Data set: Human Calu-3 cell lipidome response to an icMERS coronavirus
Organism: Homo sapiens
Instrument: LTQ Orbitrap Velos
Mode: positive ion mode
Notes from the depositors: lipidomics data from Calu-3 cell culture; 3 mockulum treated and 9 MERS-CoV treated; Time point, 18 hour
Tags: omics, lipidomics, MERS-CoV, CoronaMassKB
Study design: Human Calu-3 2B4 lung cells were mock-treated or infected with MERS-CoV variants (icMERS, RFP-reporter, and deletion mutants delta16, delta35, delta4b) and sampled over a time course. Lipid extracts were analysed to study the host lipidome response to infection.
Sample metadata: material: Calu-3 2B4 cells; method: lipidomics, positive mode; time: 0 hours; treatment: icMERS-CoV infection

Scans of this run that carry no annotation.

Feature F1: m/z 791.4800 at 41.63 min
m=121.101 i=1, m=124.937 i=14, m=142.175 i=1, m=142.948 i=7, m=176.992 i=6, m=184.073 i=10, m=185.077 i=1, m=198.974 i=4, m=261.199 i=1, m=407.399 i=1, m=409.937 i=1, m=434.860 i=1, m=435.188 i=28, m=437.207 i=2, m=453.199 i=32, m=455.217 i=3, m=461.204 i=1, m=463.116 i=1, m=463.219 i=29, m=479.211 i=2, m=481.229 i=30, m=509.225 i=3, m=523.207 i=1, m=526.131 i=1, m=537.258 i=2, m=572.265 i=1, m=688.242 i=1, m=791.479 i=100

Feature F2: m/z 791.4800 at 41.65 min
m=184.073 i=2, m=435.182 i=49, m=436.282 i=6, m=437.265 i=3, m=453.317 i=5, m=461.303 i=3, m=463.177 i=53, m=464.315 i=15, m=481.288 i=7, m=592.623 i=2, m=605.605 i=15, m=606.564 i=100, m=607.195 i=3, m=650.578 i=3, m=731.545 i=2, m=732.419 i=2, m=747.572 i=2, m=760.469 i=2, m=773.498 i=11

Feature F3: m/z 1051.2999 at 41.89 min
m=615.785 i=18, m=665.280 i=14, m=701.365 i=37, m=713.197 i=25, m=736.149 i=41, m=787.130 i=19, m=789.805 i=14, m=792.047 i=40, m=794.569 i=68, m=805.764 i=16, m=817.690 i=16, m=835.542 i=15, m=849.273 i=20, m=855.540 i=15, m=898.076 i=28, m=911.735 i=35, m=916.543 i=15, m=918.613 i=33, m=921.625 i=16, m=940.651 i=33, m=966.587 i=100, m=975.388 i=19, m=977.509 i=25, m=990.626 i=18, m=1019.829 i=30, m=1020.734 i=27, m=1033.815 i=43, m=1034.543 i=24

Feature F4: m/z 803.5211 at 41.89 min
m=121.101 i=5, m=141.845 i=4, m=155.011 i=4, m=164.870 i=5, m=171.030 i=4, m=184.073 i=77, m=189.164 i=5, m=204.886 i=4, m=229.197 i=4, m=293.224 i=11, m=311.236 i=18, m=339.289 i=100, m=385.273 i=19, m=443.784 i=4, m=449.260 i=5, m=463.209 i=5, m=526.316 i=4, m=528.000 i=4, m=575.477 i=6, m=614.457 i=4, m=643.947 i=5, m=662.478 i=8, m=684.115 i=4

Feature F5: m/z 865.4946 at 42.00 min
m=124.937 i=1, m=142.947 i=1, m=176.992 i=1, m=198.975 i=1, m=373.211 i=1, m=463.219 i=11, m=481.230 i=7, m=509.203 i=22, m=527.214 i=10, m=537.258 i=1, m=561.258 i=1, m=583.237 i=1, m=865.495 i=100

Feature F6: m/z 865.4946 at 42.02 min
m=463.215 i=41, m=464.303 i=5, m=509.222 i=100, m=510.232 i=13, m=527.268 i=4, m=847.537 i=8

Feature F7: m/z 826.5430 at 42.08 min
m=183.819 i=12, m=221.975 i=11, m=341.358 i=5, m=352.298 i=3, m=442.221 i=4, m=484.247 i=4, m=604.993 i=4, m=605.786 i=5, m=606.542 i=6, m=627.653 i=100, m=641.586 i=15, m=643.530 i=4, m=685.685 i=4, m=696.910 i=4, m=700.494 i=4, m=725.492 i=41, m=726.472 i=4, m=728.676 i=8, m=737.416 i=5, m=739.684 i=4, m=741.822 i=17, m=767.631 i=19, m=768.509 i=5, m=769.377 i=6, m=790.527 i=7, m=792.628 i=56, m=808.697 i=81, m=819.007 i=5

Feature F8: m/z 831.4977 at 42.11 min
m=282.986 i=100, m=549.531 i=28, m=571.552 i=28, m=575.369 i=2, m=589.615 i=6, m=771.756 i=2, m=772.815 i=2, m=797.613 i=2

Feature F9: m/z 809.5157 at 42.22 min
m=184.073 i=100, m=185.076 i=12, m=242.804 i=6, m=497.065 i=6, m=500.247 i=6, m=653.474 i=6

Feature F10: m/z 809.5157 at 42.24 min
m=183.984 i=52, m=185.154 i=7, m=393.347 i=8, m=455.413 i=6, m=480.431 i=6, m=495.458 i=8, m=497.314 i=7, m=525.196 i=8, m=549.698 i=24, m=569.564 i=6, m=623.700 i=18, m=624.563 i=100, m=626.570 i=9, m=685.378 i=13, m=698.435 i=6, m=706.205 i=6, m=717.536 i=6, m=724.374 i=21, m=725.588 i=10, m=735.495 i=6, m=749.542 i=37, m=750.564 i=46, m=751.868 i=28, m=763.719 i=6, m=790.875 i=17, m=791.588 i=63, m=792.528 i=12, m=800.495 i=16

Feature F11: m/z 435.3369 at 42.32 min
m=85.071 i=54, m=86.091 i=22, m=99.106 i=24, m=100.050 i=16, m=126.982 i=56, m=128.073 i=48, m=129.115 i=9, m=141.025 i=82, m=142.148 i=67, m=143.059 i=25, m=149.036 i=12, m=275.048 i=16, m=276.138 i=82, m=277.138 i=86, m=289.189 i=30, m=290.148 i=100, m=291.209 i=91, m=294.212 i=16, m=295.202 i=20, m=308.176 i=22, m=309.219 i=22, m=320.967 i=11, m=322.903 i=33, m=324.758 i=10, m=375.309 i=15, m=377.331 i=53, m=417.377 i=97, m=418.375 i=16

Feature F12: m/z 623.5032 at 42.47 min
m=143.054 i=8, m=144.969 i=12, m=154.980 i=9, m=157.058 i=10, m=158.982 i=8, m=171.038 i=13, m=183.059 i=16, m=186.997 i=7, m=195.094 i=7, m=199.129 i=15, m=201.222 i=10, m=209.193 i=7, m=211.057 i=13, m=213.123 i=9, m=225.235 i=8, m=239.114 i=22, m=251.186 i=8, m=293.234 i=9, m=297.352 i=7, m=313.242 i=100, m=337.284 i=9, m=339.317 i=13, m=349.206 i=11, m=367.216 i=23, m=564.803 i=7, m=567.484 i=9, m=605.482 i=26, m=606.583 i=13

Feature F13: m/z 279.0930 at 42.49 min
m=109.135 i=3, m=135.062 i=3, m=139.118 i=3, m=149.029 i=19, m=153.125 i=3, m=161.068 i=5, m=166.978 i=19, m=172.088 i=3, m=203.912 i=10, m=205.018 i=100, m=219.159 i=8, m=221.194 i=5, m=223.034 i=5, m=243.169 i=9, m=251.151 i=4, m=261.183 i=35, m=262.114 i=4

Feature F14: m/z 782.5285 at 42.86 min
m=91.948 i=3, m=114.837 i=2, m=122.889 i=2, m=135.174 i=2, m=145.942 i=2, m=146.982 i=36, m=169.912 i=2, m=184.073 i=100, m=256.198 i=2, m=265.277 i=3, m=433.064 i=3, m=442.909 i=2, m=476.711 i=2, m=521.571 i=3, m=570.346 i=3, m=577.518 i=16, m=599.498 i=23, m=633.358 i=2, m=723.491 i=4

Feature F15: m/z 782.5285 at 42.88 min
m=184.042 i=9, m=375.291 i=2, m=526.440 i=2, m=597.572 i=9, m=599.555 i=20, m=623.503 i=3, m=641.493 i=14, m=722.442 i=2, m=723.563 i=100, m=724.614 i=11, m=748.642 i=3, m=764.608 i=20, m=765.787 i=3

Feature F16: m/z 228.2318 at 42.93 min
m=70.062 i=6, m=109.113 i=10, m=114.124 i=16, m=128.067 i=22, m=129.117 i=11, m=153.095 i=26, m=166.150 i=7, m=168.177 i=24, m=169.186 i=12, m=170.177 i=28, m=185.156 i=3, m=186.118 i=7, m=193.188 i=68, m=193.912 i=16, m=201.189 i=12, m=208.786 i=5, m=210.200 i=73, m=211.145 i=100

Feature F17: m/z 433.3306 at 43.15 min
m=85.081 i=32, m=99.032 i=12, m=127.016 i=58, m=141.012 i=63, m=148.960 i=16, m=195.120 i=2, m=273.754 i=4, m=275.071 i=100, m=287.903 i=3, m=289.109 i=88, m=293.144 i=22, m=307.167 i=22, m=320.979 i=3, m=415.409 i=3

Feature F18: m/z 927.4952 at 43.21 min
m=286.926 i=100, m=663.565 i=11, m=671.354 i=6, m=842.674 i=8, m=909.634 i=5, m=927.499 i=40

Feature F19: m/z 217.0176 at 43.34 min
m=111.084 i=10, m=113.995 i=8, m=115.102 i=4, m=117.029 i=3, m=119.082 i=5, m=128.952 i=9, m=133.093 i=2, m=135.059 i=7, m=155.069 i=100, m=157.026 i=78, m=157.967 i=2, m=161.098 i=7, m=163.188 i=5, m=173.021 i=96, m=175.086 i=15, m=181.139 i=3, m=184.080 i=4, m=199.043 i=97, m=199.948 i=4

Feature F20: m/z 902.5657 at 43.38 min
m=286.927 i=9, m=455.301 i=4, m=456.361 i=8, m=469.432 i=4, m=470.380 i=12, m=477.537 i=2, m=551.117 i=2, m=638.610 i=3, m=648.388 i=7, m=714.355 i=2, m=717.662 i=2, m=739.591 i=4, m=740.652 i=5, m=766.330 i=5, m=782.710 i=8, m=802.548 i=4, m=815.584 i=2, m=817.607 i=100, m=818.537 i=6, m=820.357 i=4, m=840.892 i=2, m=842.680 i=6, m=843.721 i=5, m=844.584 i=6, m=867.268 i=2, m=884.565 i=11, m=885.683 i=9, m=893.603 i=2

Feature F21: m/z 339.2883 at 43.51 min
m=81.084 i=28, m=95.058 i=20, m=97.035 i=15, m=106.999 i=6, m=109.030 i=20, m=111.140 i=15, m=121.045 i=15, m=123.057 i=12, m=125.022 i=8, m=135.109 i=18, m=137.048 i=14, m=149.046 i=19, m=151.088 i=7, m=153.122 i=9, m=163.188 i=10, m=177.202 i=10, m=181.045 i=8, m=191.146 i=7, m=241.244 i=6, m=247.185 i=46, m=265.181 i=100, m=267.325 i=8, m=283.285 i=6, m=295.893 i=6, m=303.296 i=7, m=304.374 i=10, m=321.300 i=38, m=322.371 i=25

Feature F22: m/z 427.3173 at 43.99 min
m=111.139 i=6, m=128.991 i=24, m=175.183 i=4, m=185.177 i=17, m=195.147 i=4, m=203.148 i=10, m=217.259 i=11, m=221.223 i=4, m=239.159 i=8, m=245.205 i=4, m=259.270 i=5, m=266.310 i=4, m=269.191 i=100, m=287.188 i=21, m=295.100 i=5, m=297.236 i=11, m=315.290 i=25, m=330.409 i=5, m=343.380 i=4, m=353.333 i=5, m=367.339 i=11, m=371.395 i=7, m=381.399 i=7, m=385.432 i=5, m=391.415 i=7, m=393.660 i=6, m=409.372 i=61, m=410.301 i=16

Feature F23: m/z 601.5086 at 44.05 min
m=203.126 i=3, m=204.114 i=4, m=269.140 i=5, m=270.291 i=5, m=271.195 i=4, m=313.257 i=60, m=314.253 i=100, m=315.259 i=80, m=344.363 i=2, m=368.322 i=3, m=583.579 i=5, m=584.563 i=4

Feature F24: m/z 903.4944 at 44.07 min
m=268.979 i=2, m=286.990 i=100, m=287.993 i=10, m=305.001 i=5, m=485.204 i=3, m=647.256 i=2, m=903.496 i=21

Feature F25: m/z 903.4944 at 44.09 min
m=269.011 i=3, m=286.910 i=100, m=287.898 i=13, m=599.534 i=25, m=639.647 i=3, m=640.616 i=6, m=647.328 i=4, m=886.582 i=4, m=887.630 i=3

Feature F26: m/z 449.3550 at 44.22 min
m=82.995 i=5, m=85.068 i=21, m=86.034 i=12, m=99.073 i=13, m=100.096 i=11, m=123.084 i=7, m=141.044 i=65, m=142.071 i=37, m=143.089 i=15, m=149.037 i=6, m=149.945 i=4, m=165.171 i=5, m=167.065 i=7, m=168.102 i=5, m=290.140 i=31, m=291.165 i=37, m=295.336 i=5, m=307.186 i=18, m=308.124 i=67, m=309.202 i=100, m=329.337 i=10, m=387.274 i=4, m=389.173 i=13, m=390.172 i=4, m=391.400 i=12, m=413.429 i=9, m=431.482 i=85, m=432.416 i=10

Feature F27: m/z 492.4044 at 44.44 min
m=433.360 i=3, m=447.340 i=14, m=448.363 i=100, m=475.441 i=16, m=476.546 i=3

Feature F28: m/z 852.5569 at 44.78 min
m=183.975 i=67, m=406.452 i=56, m=486.376 i=6, m=508.383 i=4, m=575.968 i=8, m=645.908 i=5, m=653.552 i=22, m=665.429 i=4, m=667.635 i=11, m=669.744 i=8, m=674.660 i=7, m=686.373 i=5, m=698.624 i=6, m=711.711 i=7, m=714.913 i=4, m=717.601 i=8, m=724.262 i=6, m=750.536 i=8, m=765.606 i=57, m=775.528 i=7, m=793.713 i=50, m=794.811 i=8, m=809.739 i=9, m=816.707 i=14, m=818.896 i=8, m=821.148 i=6, m=834.105 i=20, m=834.766 i=100

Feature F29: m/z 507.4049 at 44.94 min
m=208.189 i=5, m=225.038 i=5, m=240.913 i=5, m=251.096 i=4, m=252.132 i=6, m=253.069 i=5, m=310.274 i=4, m=329.323 i=7, m=337.382 i=4, m=351.264 i=3, m=353.225 i=8, m=377.445 i=5, m=387.070 i=3, m=409.441 i=6, m=419.335 i=4, m=422.290 i=5, m=423.281 i=4, m=429.410 i=4, m=431.301 i=17, m=435.478 i=4, m=447.333 i=6, m=449.092 i=4, m=463.448 i=5, m=464.478 i=6, m=477.332 i=6, m=489.434 i=100, m=490.420 i=19, m=491.943 i=8

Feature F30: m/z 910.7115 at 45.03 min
m=204.015 i=3, m=282.912 i=27, m=284.079 i=8, m=285.048 i=20, m=431.115 i=6, m=469.426 i=3, m=575.459 i=5, m=589.277 i=5, m=625.014 i=4, m=626.631 i=5, m=627.391 i=7, m=628.494 i=11, m=648.628 i=50, m=649.574 i=35, m=650.551 i=100, m=668.792 i=5, m=703.646 i=5, m=711.734 i=4, m=714.856 i=4, m=766.958 i=5, m=783.538 i=4, m=826.477 i=4, m=838.272 i=4, m=848.608 i=4, m=850.676 i=4, m=851.562 i=4, m=892.947 i=9, m=894.447 i=4

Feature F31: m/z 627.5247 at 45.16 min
m=143.094 i=3, m=145.053 i=3, m=163.073 i=3, m=172.131 i=3, m=186.062 i=3, m=187.138 i=2, m=201.089 i=3, m=203.141 i=2, m=214.228 i=3, m=269.288 i=4, m=270.300 i=4, m=288.286 i=2, m=313.241 i=7, m=314.356 i=59, m=315.285 i=3, m=339.320 i=55, m=340.323 i=100, m=341.343 i=66, m=395.429 i=3, m=469.472 i=5, m=553.681 i=2, m=567.541 i=3, m=609.614 i=4, m=610.589 i=5

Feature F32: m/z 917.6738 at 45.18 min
m=469.396 i=56, m=470.367 i=100, m=471.398 i=56

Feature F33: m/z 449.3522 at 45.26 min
m=95.084 i=6, m=98.922 i=5, m=123.117 i=9, m=129.001 i=4, m=149.023 i=100, m=150.026 i=79, m=151.027 i=24, m=272.899 i=5, m=313.749 i=5, m=351.205 i=4

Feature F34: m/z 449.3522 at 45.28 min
m=83.061 i=4, m=84.111 i=2, m=85.043 i=35, m=86.021 i=20, m=87.032 i=3, m=99.084 i=26, m=100.058 i=15, m=101.104 i=3, m=141.026 i=100, m=142.053 i=84, m=143.032 i=19, m=148.923 i=7, m=149.970 i=4, m=168.010 i=3, m=289.222 i=28, m=290.134 i=69, m=291.113 i=85, m=307.213 i=13, m=308.175 i=59, m=309.152 i=72, m=391.395 i=3, m=431.345 i=16

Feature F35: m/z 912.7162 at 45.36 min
m=313.090 i=24, m=369.294 i=45, m=415.459 i=24, m=469.438 i=31, m=470.235 i=25, m=557.781 i=19, m=572.343 i=32, m=588.291 i=21, m=625.674 i=32, m=630.040 i=30, m=651.766 i=38, m=652.652 i=65, m=715.449 i=29, m=723.582 i=22, m=784.730 i=19, m=792.600 i=43, m=793.659 i=32, m=825.362 i=80, m=827.728 i=40, m=831.127 i=45, m=852.380 i=28, m=854.637 i=21, m=877.795 i=23, m=881.892 i=25, m=884.337 i=87, m=895.255 i=100, m=896.514 i=25, m=904.193 i=45

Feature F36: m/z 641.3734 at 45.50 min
m=146.977 i=3, m=195.045 i=5, m=325.194 i=3, m=341.384 i=3, m=424.787 i=3, m=469.337 i=4, m=495.587 i=10, m=503.382 i=2, m=507.488 i=4, m=517.548 i=100, m=525.417 i=6, m=543.020 i=2, m=565.292 i=3, m=578.608 i=4, m=581.114 i=5, m=582.626 i=3, m=583.545 i=3, m=600.110 i=5, m=606.713 i=2, m=622.945 i=3, m=623.603 i=16, m=624.555 i=14

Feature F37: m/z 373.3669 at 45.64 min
m=93.054 i=100, m=102.142 i=65, m=126.886 i=63, m=129.067 i=67, m=183.066 i=75, m=218.253 i=65, m=257.006 i=54, m=262.189 i=62, m=281.133 i=69, m=296.828 i=69, m=297.092 i=66

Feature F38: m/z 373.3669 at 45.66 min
m=75.037 i=11, m=81.107 i=3, m=93.057 i=88, m=99.050 i=4, m=107.075 i=5, m=120.851 i=3, m=127.167 i=3, m=163.161 i=4, m=169.153 i=3, m=183.190 i=4, m=191.116 i=6, m=195.157 i=3, m=205.206 i=4, m=207.093 i=4, m=231.008 i=3, m=247.283 i=3, m=291.037 i=4, m=298.049 i=4, m=313.137 i=4, m=314.320 i=6, m=327.320 i=6, m=328.289 i=5, m=331.311 i=4, m=338.267 i=3, m=355.417 i=100, m=356.306 i=17, m=357.157 i=31, m=358.103 i=8

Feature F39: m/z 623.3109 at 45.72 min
m=249.307 i=7, m=267.242 i=66, m=322.052 i=38, m=339.370 i=2, m=371.149 i=2, m=567.418 i=5, m=604.501 i=5, m=605.695 i=31, m=606.370 i=100, m=615.498 i=2

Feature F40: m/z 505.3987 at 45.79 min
m=111.119 i=18, m=123.150 i=6, m=134.032 i=6, m=165.181 i=6, m=175.071 i=4, m=179.021 i=7, m=193.052 i=3, m=198.993 i=16, m=218.060 i=3, m=223.145 i=4, m=265.241 i=5, m=345.025 i=4, m=361.170 i=6, m=385.379 i=14, m=393.397 i=21, m=405.458 i=25, m=435.453 i=9, m=442.770 i=9, m=447.336 i=7, m=448.375 i=5, m=457.302 i=10, m=463.713 i=3, m=473.415 i=3, m=478.433 i=15, m=486.183 i=4, m=487.423 i=100, m=488.395 i=19, m=497.575 i=7

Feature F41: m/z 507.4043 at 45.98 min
m=197.155 i=3, m=219.153 i=2, m=223.057 i=3, m=225.081 i=11, m=253.082 i=5, m=281.201 i=2, m=289.297 i=2, m=329.361 i=4, m=349.186 i=4, m=351.174 i=4, m=387.324 i=4, m=409.394 i=14, m=447.516 i=8, m=448.403 i=12, m=449.281 i=2, m=451.421 i=3, m=461.495 i=8, m=462.204 i=3, m=463.300 i=4, m=474.420 i=3, m=476.582 i=2, m=477.538 i=2, m=489.499 i=100, m=490.411 i=10, m=491.307 i=6, m=495.475 i=3, m=499.305 i=3

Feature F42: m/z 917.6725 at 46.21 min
m=469.359 i=60, m=470.356 i=100, m=471.356 i=60

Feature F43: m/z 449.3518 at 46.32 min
m=83.058 i=2, m=85.056 i=27, m=86.055 i=13, m=99.082 i=22, m=100.134 i=12, m=141.095 i=86, m=142.083 i=63, m=143.081 i=15, m=148.959 i=5, m=150.031 i=2, m=151.073 i=2, m=289.294 i=43, m=290.227 i=93, m=291.181 i=100, m=307.338 i=5, m=308.215 i=17, m=309.205 i=26

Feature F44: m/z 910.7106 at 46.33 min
m=286.923 i=13, m=430.027 i=9, m=464.550 i=13, m=585.272 i=15, m=599.446 i=11, m=606.473 i=12, m=625.609 i=10, m=627.003 i=14, m=628.280 i=15, m=633.730 i=11, m=648.781 i=20, m=650.654 i=100, m=651.773 i=13, m=700.668 i=15, m=711.725 i=13, m=729.531 i=14, m=737.235 i=11, m=780.687 i=11, m=808.591 i=11, m=823.800 i=19, m=824.677 i=16, m=826.669 i=66, m=850.574 i=42, m=853.777 i=13, m=861.352 i=18, m=881.578 i=13, m=892.852 i=35, m=893.746 i=30

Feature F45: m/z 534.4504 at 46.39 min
m=155.200 i=2, m=203.184 i=3, m=227.976 i=3, m=249.128 i=2, m=272.340 i=7, m=279.267 i=2, m=293.218 i=3, m=306.693 i=2, m=396.379 i=2, m=406.442 i=2, m=413.335 i=2, m=423.309 i=3, m=447.445 i=6, m=452.298 i=2, m=471.480 i=2, m=474.576 i=9, m=475.463 i=2, m=476.986 i=4, m=478.568 i=3, m=479.307 i=13, m=491.283 i=3, m=492.361 i=2, m=499.264 i=4, m=504.574 i=23, m=516.486 i=100, m=517.514 i=18, m=518.466 i=3, m=525.071 i=5

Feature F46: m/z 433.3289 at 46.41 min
m=85.047 i=23, m=95.126 i=3, m=99.088 i=10, m=127.059 i=41, m=141.089 i=41, m=148.982 i=47, m=167.120 i=2, m=207.239 i=3, m=210.961 i=3, m=275.111 i=100, m=288.146 i=6, m=289.186 i=77, m=293.259 i=16, m=307.241 i=17, m=313.351 i=12, m=319.072 i=5, m=320.960 i=17, m=322.029 i=2, m=322.979 i=16, m=335.387 i=2, m=373.401 i=2, m=415.466 i=27

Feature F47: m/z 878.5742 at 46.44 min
m=168.046 i=4, m=184.073 i=33, m=217.275 i=3, m=230.079 i=4, m=233.012 i=3, m=354.711 i=4, m=382.327 i=4, m=414.047 i=4, m=414.759 i=5, m=418.991 i=3, m=463.224 i=5, m=501.440 i=3, m=783.080 i=4, m=791.458 i=30, m=793.494 i=100

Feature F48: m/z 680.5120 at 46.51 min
m=184.073 i=100, m=185.077 i=28, m=186.077 i=14, m=680.511 i=3

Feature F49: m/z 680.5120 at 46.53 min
m=183.974 i=100, m=185.004 i=30, m=186.007 i=16, m=340.378 i=40, m=341.359 i=33, m=663.631 i=3

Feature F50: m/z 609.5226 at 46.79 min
m=141.092 i=9, m=147.085 i=6, m=155.135 i=8, m=169.068 i=7, m=171.030 i=5, m=184.003 i=6, m=185.064 i=5, m=213.237 i=5, m=221.203 i=6, m=225.087 i=34, m=263.276 i=18, m=281.085 i=50, m=281.689 i=6, m=293.311 i=9, m=339.247 i=6, m=355.055 i=100, m=367.361 i=10, m=369.285 i=10, m=371.037 i=6, m=463.260 i=5, m=481.265 i=5, m=493.499 i=6, m=549.504 i=19, m=551.893 i=5, m=553.354 i=12, m=591.489 i=75, m=592.480 i=38, m=601.065 i=7

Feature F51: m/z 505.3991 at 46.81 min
m=175.152 i=4, m=199.211 i=5, m=251.218 i=8, m=265.186 i=8, m=292.183 i=10, m=305.331 i=20, m=311.139 i=18, m=337.024 i=12, m=342.258 i=6, m=363.728 i=8, m=382.724 i=7, m=389.438 i=30, m=403.177 i=13, m=416.941 i=4, m=419.475 i=5, m=429.306 i=12, m=431.378 i=9, m=439.455 i=5, m=445.497 i=18, m=447.392 i=36, m=448.300 i=5, m=459.438 i=9, m=462.333 i=3, m=473.406 i=5, m=487.575 i=100, m=488.429 i=33, m=497.307 i=33, m=505.396 i=69
